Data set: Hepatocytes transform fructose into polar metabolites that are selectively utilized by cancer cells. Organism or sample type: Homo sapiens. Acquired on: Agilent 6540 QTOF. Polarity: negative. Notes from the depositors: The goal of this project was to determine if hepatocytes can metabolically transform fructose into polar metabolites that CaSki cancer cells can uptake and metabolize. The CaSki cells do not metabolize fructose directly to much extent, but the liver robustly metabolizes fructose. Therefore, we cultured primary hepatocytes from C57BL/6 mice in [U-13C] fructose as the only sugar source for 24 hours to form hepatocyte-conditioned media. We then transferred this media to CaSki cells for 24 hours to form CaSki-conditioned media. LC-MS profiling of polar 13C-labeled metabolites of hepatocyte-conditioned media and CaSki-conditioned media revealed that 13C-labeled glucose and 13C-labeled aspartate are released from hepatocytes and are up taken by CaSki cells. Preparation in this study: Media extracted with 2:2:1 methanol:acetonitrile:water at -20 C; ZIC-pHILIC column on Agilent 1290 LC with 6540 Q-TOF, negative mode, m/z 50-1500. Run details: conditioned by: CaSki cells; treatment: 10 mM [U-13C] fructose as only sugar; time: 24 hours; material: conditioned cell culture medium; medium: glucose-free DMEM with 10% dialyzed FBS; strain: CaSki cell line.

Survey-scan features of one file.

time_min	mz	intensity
8.04	289.058	6.2e2
8.04	428.838	5.7e2
8.04	143.107	5.6e2
8.04	194.912	5.5e2
8.06	294.180	1.0e3
8.06	180.998	7.1e2
8.06	281.248	5.5e2
8.07	117.052	9.0e2
8.07	212.839	8.3e2
8.07	328.101	8.3e2
8.07	325.191	6.9e2
8.07	138.945	6.4e2
8.07	158.992	6.1e2
8.09	257.942	9.2e2
8.09	594.969	6.6e2
8.09	338.981	5.7e2
8.11	112.987	1.3e3
8.11	214.836	8.0e2
8.11	266.013	5.6e2
8.11	290.992	5.5e2
8.12	256.239	1.1e3
8.12	147.032	1.0e3
8.12	239.143	8.0e2
8.12	220.892	7.9e2
8.12	227.204	6.9e2
8.12	59.015	6.7e2
8.14	280.990	1.3e3
8.14	95.060	8.1e2
8.14	317.033	7.5e2
8.14	123.993	6.9e2
8.16	172.965	1.8e3
8.16	161.050	1.2e3
8.16	179.057	9.8e2
8.16	242.054	8.4e2
8.16	437.808	6.5e2
8.16	471.004	6.0e2
8.17	338.909	9.2e2
8.17	151.991	6.9e2
8.19	262.005	1.9e3
8.19	194.051	1.8e3
8.19	982.012	7.5e2
8.19	217.039	6.6e2
8.21	194.048	1.8e3
8.21	333.006	9.3e2
8.21	196.939	8.8e2
8.21	241.001	8.2e2
8.21	200.948	7.3e2
8.22	71.015	5.9e2
8.24	133.016	1.1e3
8.24	195.048	1.0e3
8.24	95.062	7.5e2
8.26	220.888	6.8e2
8.26	194.907	6.7e2
8.27	214.834	7.8e2
8.27	204.917	7.3e2
8.27	282.992	6.6e2
8.27	426.834	5.6e2
8.29	175.061	9.4e2
8.31	88.988	7.4e2
8.31	122.971	6.4e2
8.31	154.069	6.1e2
8.32	132.869	7.9e2
8.32	290.996	5.4e2
8.34	426.844	6.5e2
8.34	240.996	6.5e2
8.36	161.046	9.5e2
8.36	544.976	7.1e2
8.36	57.033	7.0e2
8.36	282.982	6.7e2
8.36	107.937	5.8e2
8.37	115.004	8.2e2
8.37	121.028	6.5e2
8.39	982.000	7.5e2
8.39	180.993	5.7e2
8.41	176.846	9.5e2
8.41	303.136	8.6e2
8.41	159.066	5.7e2
8.42	198.907	6.3e2
8.42	111.004	5.5e2
8.44	257.943	9.0e2
8.44	239.993	8.3e2
8.44	311.168	6.7e2
8.46	388.973	1.1e3
8.46	256.239	9.2e2
8.46	238.115	8.7e2
8.46	325.187	7.2e2
8.46	390.984	5.9e2
8.47	312.125	1.3e3
8.47	218.010	1.2e3
8.47	490.969	1.0e3
8.47	294.017	7.6e2
8.47	210.987	6.9e2
8.47	244.110	6.4e2
8.47	169.097	6.2e2
8.49	294.183	1.3e3
8.49	138.996	1.0e3
8.49	202.038	1.0e3
8.49	265.052	7.1e2
8.49	286.092	6.7e2
8.49	184.067	6.0e2
8.51	245.097	1.5e3
8.51	494.975	1.2e3
8.51	158.047	9.2e2
8.51	488.967	8.3e2
8.51	239.139	7.9e2
8.52	161.049	1.5e3
8.52	189.078	7.2e2
8.52	59.017	5.8e2
8.52	198.910	5.6e2
8.54	201.076	1.3e3
8.54	198.064	1.2e3
8.54	195.051	1.1e3
8.54	162.953	9.0e2
8.54	242.050	7.8e2
8.54	356.175	5.9e2
8.56	324.981	1.6e3
8.56	178.844	1.1e3
8.56	88.991	6.1e2
8.56	199.064	5.7e2
8.57	72.969	1.1e3
8.57	134.868	8.1e2
8.57	435.811	6.3e2
8.57	107.933	5.4e2
8.59	230.990	1.3e3
8.59	196.938	8.7e2
8.61	288.975	8.0e2
8.61	241.001	7.0e2
8.61	161.951	6.8e2
8.61	180.844	6.6e2
8.61	340.992	5.9e2
8.62	338.912	8.9e2
8.62	267.055	8.5e2
8.62	210.980	7.7e2
8.62	982.007	7.6e2
8.62	284.272	7.3e2
8.62	330.911	6.5e2
8.62	428.840	5.9e2
8.62	204.915	5.7e2
8.64	267.050	1.0e3
8.64	212.919	7.5e2
8.64	437.801	6.2e2
8.66	140.985	1.2e3
8.66	173.047	9.5e2
8.67	280.989	1.0e3
8.67	350.868	6.3e2
8.69	161.046	1.5e3
8.69	114.938	1.2e3
8.69	166.964	1.2e3
8.69	60.011	8.4e2
8.69	290.996	7.1e2
8.71	200.952	6.3e2
8.71	177.042	6.1e2
8.72	388.976	8.1e2
8.72	488.967	7.5e2
8.74	150.999	1.5e3
8.74	215.041	1.0e3
8.74	95.062	8.8e2
8.74	426.839	6.2e2
8.74	111.008	6.1e2
8.76	208.938	8.6e2
8.76	158.994	8.3e2
8.76	325.187	7.7e2
8.76	135.946	6.7e2
8.76	98.026	6.2e2
8.76	461.900	5.8e2
8.77	89.023	1.1e3
8.77	169.101	7.8e2
8.77	176.844	7.8e2
8.77	57.034	5.9e2
8.77	116.072	5.7e2
8.77	222.988	5.6e2
8.79	294.184	1.2e3
8.79	98.967	1.1e3
8.79	237.126	9.2e2
8.79	284.274	7.3e2
8.79	188.061	6.8e2
8.79	184.063	6.5e2
8.79	107.937	5.6e2
8.81	105.937	1.1e3
8.81	138.994	1.1e3
8.81	135.032	7.7e2
8.81	328.110	5.7e2
8.81	356.172	5.7e2
8.82	88.042	1.2e3
8.82	176.848	9.7e2
8.82	240.996	7.5e2
8.84	165.030	1.2e3
8.84	104.001	9.3e2
8.84	176.055	5.4e2
8.86	340.146	9.1e2
8.86	173.044	7.9e2
8.87	117.021	1.4e3
8.87	328.912	9.2e2
8.87	260.029	9.2e2
8.87	257.942	6.8e2
8.87	214.839	6.7e2
8.87	198.956	6.4e2
8.87	62.054	5.7e2
8.87	395.982	5.5e2
8.89	196.942	1.0e3
